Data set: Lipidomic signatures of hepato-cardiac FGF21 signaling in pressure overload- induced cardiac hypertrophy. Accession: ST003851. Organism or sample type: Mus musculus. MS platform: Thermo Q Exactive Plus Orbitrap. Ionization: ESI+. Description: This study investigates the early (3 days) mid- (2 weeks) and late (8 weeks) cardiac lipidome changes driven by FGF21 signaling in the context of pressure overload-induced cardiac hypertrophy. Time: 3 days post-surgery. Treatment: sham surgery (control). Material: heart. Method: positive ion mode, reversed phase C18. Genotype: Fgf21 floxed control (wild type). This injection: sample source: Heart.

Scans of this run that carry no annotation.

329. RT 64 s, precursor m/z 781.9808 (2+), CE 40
781.9797|100, 216.1225|27, 202.1069|21, 159.0650|16, 123.1169|13, 145.0493|11, 285.1800|9, 674.9230|8, 1265.7516|7, 574.3714|7, 115.0388|7, 298.2025|6, 533.3334|4, 166.1579|4

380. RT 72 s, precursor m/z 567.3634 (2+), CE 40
567.3624|100, 202.1068|37, 84.0813|34, 123.1168|21, 526.3224|20, 145.0491|17, 81.0704|17, 285.1799|8, 526.8258|7, 102.0915|6, 284.1853|6, 284.6826|4, 99.0443|4, 184.1334|4

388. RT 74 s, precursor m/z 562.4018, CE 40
88.1125|100, 68.4153|7, 103.0394|6, 96.5800|2, 91.1459|2, 361.5283|1, 129.2240|1, 148.0668|1, 95.3836|1, 94.3999|1, 106.2875|1, 121.1973|1

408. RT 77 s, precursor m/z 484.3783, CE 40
89.0601|100, 133.0859|86, 327.2006|86, 60.0815|75, 88.1124|69, 173.1324|39, 242.1481|34, 224.8902|30, 77.1110|29

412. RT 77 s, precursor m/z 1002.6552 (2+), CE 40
184.0730|100, 1002.6562|56, 1902.2047|47, 496.3387|34, 1903.1842|24, 262.9558|16, 478.3304|15, 518.3202|15, 1901.1930|14, 754.9890|14, 1406.8804|13, 1405.8643|13, 1509.9769|13, 755.4894|11

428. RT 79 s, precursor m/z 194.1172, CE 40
194.1171|100, 135.0439|85, 58.0660|21, 107.0494|18, 176.1069|5, 149.0592|4, 148.1113|3, 113.9819|3, 133.0643|3, 192.1607|2

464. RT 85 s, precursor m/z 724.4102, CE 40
88.1125|100, 68.5387|1

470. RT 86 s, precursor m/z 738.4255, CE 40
102.1280|100, 85.1017|8, 60.0815|6, 57.0707|2

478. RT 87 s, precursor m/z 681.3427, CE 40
432.1973|100, 651.6047|92, 94.5137|89, 491.6279|87, 111.2970|83, 70.4267|79, 88.1045|76, 76.2537|75

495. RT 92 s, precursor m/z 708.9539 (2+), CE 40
708.9536|100, 202.1068|33, 145.0493|17, 123.1169|17, 667.9142|13, 285.1827|6, 284.1854|6, 324.2168|5, 99.0442|4, 166.1592|4, 102.0917|4, 485.2838|4, 567.3613|4, 668.4139|4

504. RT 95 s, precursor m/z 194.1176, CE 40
194.1171|100, 135.0439|95, 58.0660|18, 107.0493|15, 148.1117|6, 149.0591|4, 134.0963|3, 152.0696|3, 75.0787|3, 128.9353|3, 66.0659|2

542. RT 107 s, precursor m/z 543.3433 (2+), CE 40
104.1073|100, 543.3439|39, 86.0969|16, 506.3586|9, 513.8075|8, 198.9681|8, 982.5754|6, 180.9573|5, 184.0731|4, 125.0002|3, 216.9798|3, 562.3190|3, 477.2220|3, 154.9413|3

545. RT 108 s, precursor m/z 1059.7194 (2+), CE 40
1059.7155|100, 184.0730|52, 2015.3357|19, 2014.3522|13, 524.3698|10, 198.0883|7, 262.9551|6, 538.3849|6, 1490.9656|6, 798.0325|6, 506.3583|6, 797.5353|5, 2016.3167|5, 1594.0970|5

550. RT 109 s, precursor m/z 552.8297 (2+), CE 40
104.1072|100, 184.0726|82, 86.0969|62, 506.3595|38, 524.3683|33, 581.2888|25, 580.2881|23, 525.2603|19, 125.0001|17, 217.9383|16, 763.9801|10, 532.4980|10, 525.3715|10, 831.5789|9

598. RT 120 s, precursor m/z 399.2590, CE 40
161.0292|100, 133.0346|44, 399.2585|35, 57.0708|9, 199.0733|7, 143.0187|5, 103.0246|5, 299.1625|4, 392.4356|4, 85.0139|4, 55.0551|4, 97.1005|3, 282.0294|3, 71.0860|3

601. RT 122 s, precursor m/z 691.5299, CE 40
691.5301|100, 96.5880|9, 74.4069|6, 251.4194|6, 131.4158|6, 206.1022|6, 55.7060|6, 180.7312|5

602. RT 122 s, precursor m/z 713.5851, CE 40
704.0505|100, 235.0886|87, 117.1254|84, 154.8102|83

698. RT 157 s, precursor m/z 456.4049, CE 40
85.0290|100, 456.4026|64, 60.0816|11, 88.1123|4, 57.0707|3, 397.3268|2, 221.7772|2, 71.0860|2, 257.8452|2, 395.8380|2, 276.1527|2, 55.9540|2

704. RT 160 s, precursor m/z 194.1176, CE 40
194.1172|100, 135.0439|86, 58.0659|23, 107.0493|17, 152.0707|4, 176.1066|4, 148.1118|3, 177.0937|3, 53.9534|2

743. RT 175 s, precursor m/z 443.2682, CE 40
341.2355|100, 323.2245|47, 56.9657|26, 359.2464|25, 443.2674|18, 397.2618|17, 71.9526|5, 84.9601|4, 364.2509|4, 131.0020|4, 149.0124|4, 112.9912|3, 383.2841|2, 88.1124|2

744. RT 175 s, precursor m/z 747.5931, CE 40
747.5911|100, 407.2945|3, 101.0407|2, 481.3224|2, 597.4444|1, 605.5054|1, 507.2972|1, 372.7450|1, 232.1700|1, 53.0145|1

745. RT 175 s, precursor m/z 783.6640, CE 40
59.0612|100, 184.0734|3

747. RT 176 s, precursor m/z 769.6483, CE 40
303.1900|100, 629.1426|85, 181.0734|85, 465.2316|82, 88.9736|71

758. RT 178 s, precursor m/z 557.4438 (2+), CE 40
378.2881|100, 378.7902|20, 341.2369|17, 112.0283|13, 149.0120|9, 131.0014|9, 223.0489|8, 323.2245|8, 245.1584|5, 96.5877|5, 415.2719|4, 81.0704|3, 859.3386|3, 95.0860|3

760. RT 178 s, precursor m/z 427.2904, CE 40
161.0293|100, 133.0346|44, 427.2909|36, 143.0193|7, 103.0243|6, 151.0455|5, 88.1127|5, 222.2295|4, 111.0968|4, 74.9957|3, 59.0612|3, 82.0213|3

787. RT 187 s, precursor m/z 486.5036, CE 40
119.0856|100, 486.5010|79, 88.1126|34, 366.4086|26, 58.0659|19, 91.0548|18, 212.2369|13, 117.0699|11, 343.9961|2, 373.4343|2, 102.1279|2, 418.9257|2, 57.0044|2, 56.0149|2

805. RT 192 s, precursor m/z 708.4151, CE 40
88.1126|100

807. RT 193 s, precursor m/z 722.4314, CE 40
102.1281|100, 60.0816|7, 85.1018|4

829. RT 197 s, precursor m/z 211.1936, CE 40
88.1125|100, 151.1120|5, 140.1260|4, 139.1220|2, 95.0857|2, 72.0747|2, 51.9404|2

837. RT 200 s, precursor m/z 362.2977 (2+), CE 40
102.0917|100, 362.2968|95, 283.2624|33, 123.1169|31, 340.3199|27, 81.0705|26, 84.0813|16, 302.1956|14, 62.0609|11, 540.4238|7, 58.0660|6, 57.0708|6, 95.0859|5, 128.1068|4

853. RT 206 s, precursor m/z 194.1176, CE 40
194.1173|100, 135.0439|90, 58.0660|22, 107.0495|17, 176.1064|7, 149.0595|5, 152.0695|5, 69.9529|3

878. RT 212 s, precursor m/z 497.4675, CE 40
88.1126|100, 59.0613|1, 290.8171|1

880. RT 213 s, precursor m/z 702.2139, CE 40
91.0578|100, 355.0693|82, 73.0475|68, 225.0422|63, 299.0609|46, 285.0090|41, 371.1001|34, 429.0844|29, 223.0624|29, 359.0278|26, 268.9790|18, 227.0218|14, 167.0556|13, 266.9989|13

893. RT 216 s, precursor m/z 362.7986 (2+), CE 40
362.7981|100, 283.2625|72, 312.2538|58, 102.0915|52, 202.1069|51, 81.0704|44, 340.3216|39, 312.7521|39, 57.0707|36, 58.0661|34, 123.1171|34, 284.2669|28, 120.0894|26, 119.0856|25

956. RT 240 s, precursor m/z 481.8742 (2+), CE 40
481.8725|100, 283.2622|25, 340.3202|22, 102.0916|22, 202.1069|21, 81.0705|20, 123.1169|19, 84.0813|16, 140.1431|13, 145.0493|10, 541.3480|9, 95.0859|4, 258.1693|4, 341.2435|3

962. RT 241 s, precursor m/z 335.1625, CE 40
89.0600|100, 102.1284|71, 170.8089|68

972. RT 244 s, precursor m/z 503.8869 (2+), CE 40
503.8858|100, 102.0917|97, 340.3203|29, 283.2626|24, 81.0705|23, 123.1169|23, 84.0813|22, 202.1071|16, 145.0495|10, 585.3741|9, 823.5989|8, 88.1125|5, 95.0859|5, 128.1070|5

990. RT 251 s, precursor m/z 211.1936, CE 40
88.1126|100, 151.1118|6, 95.0860|3, 147.1167|3, 168.1574|2, 88.0002|2, 82.9587|2

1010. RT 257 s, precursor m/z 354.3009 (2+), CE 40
354.2995|100, 58.0660|67, 103.0757|33, 311.2937|32, 123.1169|27, 258.1692|26, 81.0704|25, 368.3514|17, 102.0917|16, 59.0499|12, 84.0814|11, 140.1432|9, 57.0708|8, 95.0859|7

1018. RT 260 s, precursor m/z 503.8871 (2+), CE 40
503.8854|100, 283.2625|24, 340.3203|24, 102.0917|23, 84.0813|23, 202.1069|21, 123.1169|19, 81.0705|18, 145.0494|10, 184.1694|9, 585.3744|8, 453.8417|7, 284.1850|6, 285.1808|4

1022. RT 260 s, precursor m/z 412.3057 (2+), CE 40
412.3047|100, 202.1071|50, 283.2628|32, 145.0494|31, 123.1171|27, 340.3217|26, 81.0704|26, 102.0916|22, 84.0812|14, 88.1126|9, 540.4224|9, 402.2106|8, 284.1837|7, 95.0860|7

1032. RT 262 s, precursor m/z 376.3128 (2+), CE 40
102.0916|100, 376.3123|90, 123.1167|31, 311.2938|29, 81.0703|26, 368.3506|24, 84.0812|15, 302.1940|13, 62.0607|10, 57.0706|8, 568.4547|7, 67.0547|7, 60.0815|7, 58.0658|6

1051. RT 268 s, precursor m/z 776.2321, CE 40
91.0577|100, 73.0474|81, 355.0692|77, 285.0081|60, 299.0609|58, 225.0428|54, 371.1007|41, 429.0857|34, 359.0290|28, 184.0735|25, 149.0446|25, 268.9783|22, 167.0554|21, 223.0630|17

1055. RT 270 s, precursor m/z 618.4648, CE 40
88.1125|100, 102.1279|6, 584.6402|5, 353.2482|4

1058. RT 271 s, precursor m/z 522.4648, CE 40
88.1126|100, 98.9844|2, 102.1283|1

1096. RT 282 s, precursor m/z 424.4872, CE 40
424.4856|100, 88.1124|6, 228.2675|4, 57.0706|3, 89.0602|3, 71.0862|2, 239.1485|2, 133.0850|2, 100.8548|2, 207.1527|2, 102.1281|2, 200.9797|2, 403.7989|2

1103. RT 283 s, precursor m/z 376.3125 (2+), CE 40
376.3121|100, 326.2682|52, 311.2939|38, 202.1068|29, 102.0916|27, 368.3513|26, 123.1167|24, 81.0705|22, 145.0490|19, 57.0707|18, 85.0654|16, 58.0659|13, 84.0812|12, 140.1434|10

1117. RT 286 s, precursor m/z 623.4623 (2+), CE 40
123.1170|100, 202.1073|73, 95.0861|69, 283.2627|68, 340.3206|68, 91.0547|66, 102.0916|55, 145.0494|52, 131.0854|35, 140.1430|33, 93.0701|33, 495.3421|33, 117.0699|29, 105.0701|26

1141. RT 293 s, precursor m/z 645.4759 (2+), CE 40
645.4771|100, 102.0917|65, 340.3201|19, 283.2628|19, 123.1168|14, 202.1065|8, 1106.7738|6, 95.0859|6, 145.0492|4, 128.1071|4, 93.0703|4, 284.1857|4, 99.0444|3, 285.1807|3

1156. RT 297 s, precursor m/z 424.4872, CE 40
424.4857|100, 57.0705|7, 228.2681|6, 89.0601|6, 88.1125|5, 239.1476|4, 85.1018|3, 60.0816|3, 302.9947|2, 248.7942|2

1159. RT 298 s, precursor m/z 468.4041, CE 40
468.4027|100, 283.2625|51, 340.3203|47, 102.0915|47, 123.1169|31, 81.0703|24, 89.0601|14, 84.0813|13, 57.0706|10, 71.0863|8, 95.0860|7, 88.1125|6, 283.1740|5, 62.0608|5

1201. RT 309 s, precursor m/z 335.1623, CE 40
68.8043|100, 68.8009|74, 187.3664|47, 298.4855|47, 95.2551|46, 102.7141|44, 84.2731|43, 113.3321|39, 96.6846|39, 74.4669|38, 61.4565|37, 55.7763|35

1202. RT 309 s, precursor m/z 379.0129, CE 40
258.5110|100, 259.0022|96, 165.8675|95, 74.6083|94, 86.6073|88, 72.8746|81

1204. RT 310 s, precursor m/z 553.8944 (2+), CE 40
553.8934|100, 202.1069|70, 145.0494|38, 102.0916|33, 283.2623|30, 340.3206|28, 84.0813|24, 123.1168|24, 81.0705|20, 823.5997|11, 685.3879|9, 99.0443|8, 96.5873|5, 95.0859|5

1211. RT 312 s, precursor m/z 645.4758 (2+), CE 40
645.4757|100, 340.3202|23, 102.0917|22, 283.2629|19, 202.1067|17, 123.1168|12, 184.1696|9, 145.0495|9, 285.1800|6, 284.1842|6, 868.5464|5, 595.4335|4, 166.1591|3, 494.8826|3

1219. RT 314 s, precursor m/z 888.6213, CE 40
184.0731|100, 86.0970|32, 124.9998|23, 830.5669|11, 71.0736|4, 98.9846|4, 104.1072|2

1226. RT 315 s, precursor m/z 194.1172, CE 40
194.1172|100, 135.0439|84, 58.0660|22, 107.0494|15, 148.1118|5, 152.0697|4, 149.0590|4, 116.8857|3, 157.9597|3

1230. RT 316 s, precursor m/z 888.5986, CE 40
184.0731|100, 86.0970|28, 124.9998|20, 830.5670|10, 71.0737|4, 98.9846|3, 104.1073|3

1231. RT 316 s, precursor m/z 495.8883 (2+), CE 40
495.8879|100, 102.0917|30, 311.2932|26, 81.0704|24, 368.3512|23, 202.1071|22, 123.1168|21, 84.0813|20, 140.1432|15, 145.0492|14, 541.3438|10, 95.0858|7, 369.3562|4, 258.1701|4

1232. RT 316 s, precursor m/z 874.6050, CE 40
184.0730|100, 86.0968|30, 124.9997|27, 830.5616|9, 185.0765|6, 67.0546|4, 71.0737|3

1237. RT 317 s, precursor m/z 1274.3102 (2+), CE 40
1274.3087|100, 184.0732|36, 550.3277|31, 502.3280|17, 1134.1904|11, 1998.2776|9, 551.3311|8, 1997.2673|8, 1133.6782|7, 1110.1758|5, 830.5685|5, 951.0526|5, 950.5518|5, 503.3332|4

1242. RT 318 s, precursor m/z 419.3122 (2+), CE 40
419.3123|100, 216.1225|47, 283.2620|36, 123.1168|36, 102.0916|32, 81.0705|32, 340.3206|27, 159.0651|25, 312.2514|22, 99.0446|20, 71.0862|16, 84.0813|16, 149.0232|14, 115.0392|11

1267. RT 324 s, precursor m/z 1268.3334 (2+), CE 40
852.5449|100, 853.5482|79, 793.4749|41, 669.4855|33, 794.4778|24, 670.4868|20, 1683.1082|19, 854.5556|18, 1684.1244|12, 1268.3170|9, 184.0728|6, 795.4850|6, 1682.0989|5, 671.4927|4

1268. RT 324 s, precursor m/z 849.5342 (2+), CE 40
502.3251|100, 849.5366|90, 184.0733|89, 550.3320|61, 621.4893|56, 124.9992|54, 367.1942|44, 709.4212|27, 1196.7607|26, 1166.4545|25, 685.4286|22, 163.0153|21, 502.0600|19, 503.3321|19

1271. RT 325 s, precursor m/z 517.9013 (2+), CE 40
102.0916|100, 517.9015|84, 368.3509|28, 84.0813|25, 311.2937|21, 81.0705|20, 123.1168|20, 202.1072|16, 851.6285|9, 585.3747|9, 145.0490|7, 128.1068|5, 95.0860|5, 284.1848|3

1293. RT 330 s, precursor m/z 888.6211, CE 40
184.0731|100, 86.0970|27, 124.9999|21, 830.5674|11, 98.9844|3, 71.0737|3, 104.1071|2

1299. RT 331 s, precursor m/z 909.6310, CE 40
88.1126|100, 623.5057|4, 184.0728|2, 86.0970|1

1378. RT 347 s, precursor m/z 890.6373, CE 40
184.0729|100, 86.0970|29, 124.9999|20, 832.5851|9, 102.1279|4, 98.9843|4, 71.0735|3, 104.1068|2, 580.5731|2, 540.3784|2, 69.9591|2, 183.1280|1

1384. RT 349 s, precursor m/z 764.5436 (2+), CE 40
575.5023|100, 184.0730|56, 623.4971|11, 124.9999|9, 109.1016|5, 123.1168|3, 337.2726|2, 107.0856|2, 121.1013|2, 133.1011|2, 313.2737|2, 119.0855|1, 263.2359|1

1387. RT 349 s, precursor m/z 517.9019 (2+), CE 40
517.9014|100, 84.0813|35, 311.2933|32, 368.3509|32, 202.1070|31, 102.0916|30, 123.1167|26, 81.0704|26, 145.0494|15, 585.3754|12, 184.1698|12, 467.8583|7, 284.1855|7, 285.1811|6

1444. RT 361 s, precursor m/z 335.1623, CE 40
69.0217|100, 89.0600|75, 133.0866|66, 150.8428|63, 91.0545|62, 69.0187|56, 50.9476|53

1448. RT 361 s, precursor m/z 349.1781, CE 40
102.1284|100, 195.2151|75, 182.8891|72, 85.9289|62

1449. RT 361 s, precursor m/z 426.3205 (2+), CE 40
326.2676|100, 202.1071|42, 311.2934|36, 102.0914|35, 123.1169|34, 81.0704|32, 145.0493|29, 326.7702|24, 88.1128|23, 84.0815|23, 368.3510|18, 426.3181|16, 265.3294|9, 140.1436|9

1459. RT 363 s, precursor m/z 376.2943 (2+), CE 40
130.0862|100, 376.2942|90, 123.1168|41, 73.0290|40, 283.2621|38, 340.3208|35, 81.0705|32, 102.0917|26, 84.0813|20, 540.4232|18, 57.0706|7, 58.0659|7, 95.0858|7, 67.0549|6

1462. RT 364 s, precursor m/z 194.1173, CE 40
194.1172|100, 135.0439|86, 58.0660|21, 107.0492|12, 176.1066|7, 148.1112|7, 149.0592|5, 105.0700|4

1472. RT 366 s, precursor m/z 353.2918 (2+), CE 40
312.2523|100, 202.1072|32, 283.2635|24, 312.7550|21, 145.0495|21, 102.0918|15, 84.0813|14, 81.0704|13, 123.1171|13, 57.0708|11, 58.0659|10, 184.1335|6, 140.1435|6, 340.3209|5

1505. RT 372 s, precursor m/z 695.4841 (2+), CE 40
695.4836|100, 202.1068|49, 145.0492|25, 340.3200|22, 283.2626|18, 102.0916|17, 123.1169|12, 99.0443|6, 1106.7717|6, 968.5475|5, 284.1843|3, 101.0235|3, 494.8795|3, 228.1230|2

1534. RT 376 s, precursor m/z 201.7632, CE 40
86.0968|100, 77.7880|95, 52.8731|95, 135.5620|92, 59.7067|88, 56.9379|85, 57.3807|83

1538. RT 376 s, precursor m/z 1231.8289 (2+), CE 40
828.5462|100, 829.5474|37, 769.4753|33, 1231.8317|30, 645.4868|28, 1635.1132|14, 770.4849|14, 1634.0996|12, 184.0724|10, 646.4908|9, 921.0677|4, 2174.0137|4, 359.5424|4, 1046.8025|4

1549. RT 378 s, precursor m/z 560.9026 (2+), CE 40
102.0916|100, 84.0813|88, 560.9022|80, 340.3202|80, 81.0705|70, 123.1167|69, 283.2621|69, 216.1224|66, 99.0442|44, 159.0650|43, 202.1068|40, 115.0389|29, 341.3261|27, 145.0490|24

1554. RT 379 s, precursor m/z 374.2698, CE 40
81.0704|100, 123.1168|76, 102.0913|68, 283.2629|67, 159.0652|55, 216.1231|54, 202.1071|53, 145.0497|51, 84.0814|42, 340.3205|40

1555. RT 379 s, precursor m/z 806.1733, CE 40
184.0730|100, 86.0969|23, 124.9998|18, 60.0816|5, 98.9845|3, 71.0736|3, 104.1073|2

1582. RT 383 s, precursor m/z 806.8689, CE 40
184.0729|100, 86.0969|24, 124.9998|17, 60.0816|5, 71.0736|3, 98.9845|3, 104.1072|1

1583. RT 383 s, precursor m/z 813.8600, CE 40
184.0729|100, 86.0968|40, 186.0767|32, 185.0771|27, 542.5416|26, 811.5457|26, 124.9995|25, 200.8331|22, 163.8195|20, 652.3824|19, 88.0555|18, 172.7914|16, 114.9082|16

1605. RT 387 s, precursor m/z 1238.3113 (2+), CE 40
1238.3083|100, 184.0731|41, 550.3260|30, 478.3281|17, 1110.1890|11, 1926.2731|7, 927.0582|7, 806.5647|5, 551.3344|5, 198.0880|5, 623.5081|5, 1074.1821|4, 1925.2754|4, 323.9204|4

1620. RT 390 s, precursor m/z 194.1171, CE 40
194.1171|100, 135.0438|91, 58.0659|16, 107.0495|15, 148.1115|8, 176.1068|5, 149.0603|5, 162.1208|4

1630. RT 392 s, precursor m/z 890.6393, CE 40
184.0729|100, 86.0969|31, 124.9998|21, 832.5812|11, 98.9846|5, 71.0737|4, 104.1069|2, 640.8029|2, 569.1514|1, 181.9391|1

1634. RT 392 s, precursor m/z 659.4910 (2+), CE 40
659.4908|100, 102.0917|64, 368.3516|23, 311.2938|16, 123.1169|15, 202.1063|10, 145.0492|7, 868.5419|5, 1134.7959|5, 285.1805|5, 284.1850|5, 95.0859|4, 128.1069|3, 1135.8054|2

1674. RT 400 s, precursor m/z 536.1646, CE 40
299.0610|100, 91.0578|34, 73.0474|28, 167.0553|25, 149.0448|21, 281.0504|20, 344.9765|17, 415.0353|16, 283.0310|13, 225.0426|11, 503.1087|9, 359.0244|6, 221.0837|6, 266.9981|5

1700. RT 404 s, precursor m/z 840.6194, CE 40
184.0730|100, 86.0969|27, 124.9999|19, 782.5682|9, 651.5307|7, 60.0816|5, 71.0735|4, 655.5463|4, 98.9844|3, 91.0546|3, 67.0549|2, 79.0547|2, 81.0704|2, 105.0701|2

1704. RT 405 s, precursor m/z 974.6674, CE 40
88.1126|100, 627.5312|5, 69.0959|3, 69.0993|2, 717.4219|1, 71.0861|1, 330.2035|1, 269.9654|1, 68.0943|1
